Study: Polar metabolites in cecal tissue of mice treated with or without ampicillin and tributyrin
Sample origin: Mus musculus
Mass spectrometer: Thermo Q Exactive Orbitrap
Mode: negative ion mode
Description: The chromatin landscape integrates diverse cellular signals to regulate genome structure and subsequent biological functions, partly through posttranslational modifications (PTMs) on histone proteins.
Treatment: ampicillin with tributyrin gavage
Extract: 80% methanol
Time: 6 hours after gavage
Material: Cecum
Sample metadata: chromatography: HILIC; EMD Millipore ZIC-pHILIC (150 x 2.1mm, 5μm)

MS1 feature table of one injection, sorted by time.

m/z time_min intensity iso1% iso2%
555.174 13.59 3.5e5 23 6
747.269 13.59 5.3e4 32 9
335.079 13.61 3.0e5 16 -
163.073 13.61 2.5e5 - -
355.125 13.61 2.2e5 19 -
371.119 13.61 2.2e5 15 -
211.001 13.61 1.8e5 - -
107.036 13.61 1.5e5 - -
327.094 13.61 1.3e5 - -
140.919 13.61 1.3e5 - -
142.917 13.61 1.1e5 - -
267.072 13.61 1.0e5 - -
365.090 13.61 9.4e4 - -
270.982 13.61 8.3e4 - -
272.980 13.61 6.9e4 - -
334.083 13.61 5.9e4 - -
145.052 13.61 5.8e4 - -
144.078 13.61 5.8e4 - -
293.069 13.61 5.2e4 - -
378.109 13.61 5.2e4 - -
601.176 13.62 3.2e5 24 6
499.148 13.62 2.3e5 19 5
542.179 13.62 6.5e4 - -
567.134 13.62 5.8e4 17 -
279.053 13.65 3.1e5 11 -
379.105 13.65 2.4e5 13 -
309.063 13.65 1.4e5 - -
278.056 13.65 8.4e4 - -
392.104 13.65 7.0e4 - -
324.082 13.65 6.3e4 - -
134.895 13.68 2.8e5 - -
315.093 13.68 5.2e4 - -
587.161 13.68 9.5e4 23 -
172.062 13.71 4.9e5 9 -
359.085 13.71 1.7e5 - -
413.072 13.71 1.2e5 - -
322.083 13.71 1.1e5 - -
246.947 13.71 5.5e4 - -
523.154 13.72 7.7e4 16 -
808.120 13.72 7.3e4 34 10
59.014 13.74 4.2e5 - -
347.103 13.74 2.5e5 13 -
214.783 13.74 1.8e5 - -
364.049 13.74 1.6e5 - -
270.946 13.74 1.4e5 - -
174.041 13.74 1.2e5 - -
201.802 13.74 1.1e5 - -
173.082 13.74 1.0e5 - -
258.982 13.74 9.5e4 - -
260.980 13.74 8.4e4 - -
303.058 13.74 7.6e4 - -
102.957 13.74 7.0e4 - -
193.816 13.74 5.7e4 - -
302.136 13.74 5.0e4 - -
199.805 13.77 5.1e5 - -
108.013 13.77 3.0e5 - -
216.780 13.77 1.6e5 - -
168.018 13.77 1.5e5 - -
136.892 13.77 1.2e5 - -
366.046 13.77 1.1e5 30 52
212.786 13.77 1.0e5 - -
218.778 13.77 7.8e4 - -
175.828 13.77 7.0e4 - -
377.059 13.77 6.7e4 - -
280.104 13.77 6.6e4 - -
178.978 13.77 5.5e4 - -
136.863 13.77 5.1e4 - -
509.139 13.78 7.0e4 18 -
176.826 13.81 3.0e5 - -
84.009 13.81 2.6e5 - -
377.086 13.81 2.4e5 13 37
333.069 13.81 1.8e5 - -
92.928 13.81 1.4e5 - -
387.115 13.81 1.0e5 - -
94.925 13.81 8.4e4 - -
326.099 13.81 7.9e4 - -
202.072 13.81 5.9e4 - -
275.054 13.81 5.4e4 - -
521.173 13.81 1.5e5 22 -
533.137 13.81 6.8e4 20 -
347.085 13.84 4.3e5 - -
283.030 13.84 3.0e5 - -
359.048 13.84 2.0e5 - -
359.120 13.84 1.8e5 - -
132.868 13.84 1.7e5 - -
366.109 13.84 1.3e5 - -
228.009 13.84 1.2e5 - -
371.083 13.84 9.9e4 - -
341.109 13.84 7.5e4 - -
352.093 13.84 6.6e4 - -
162.049 13.84 5.0e4 - -
527.051 13.84 6.4e4 27 -
457.138 13.84 5.1e4 18 -
320.092 13.87 4.8e5 12 -
111.009 13.87 4.3e5 - -
80.975 13.87 3.6e5 - -
162.839 13.87 3.4e5 - -
226.012 13.87 3.3e5 - -
353.090 13.87 2.9e5 10 -
205.052 13.87 2.4e5 - -
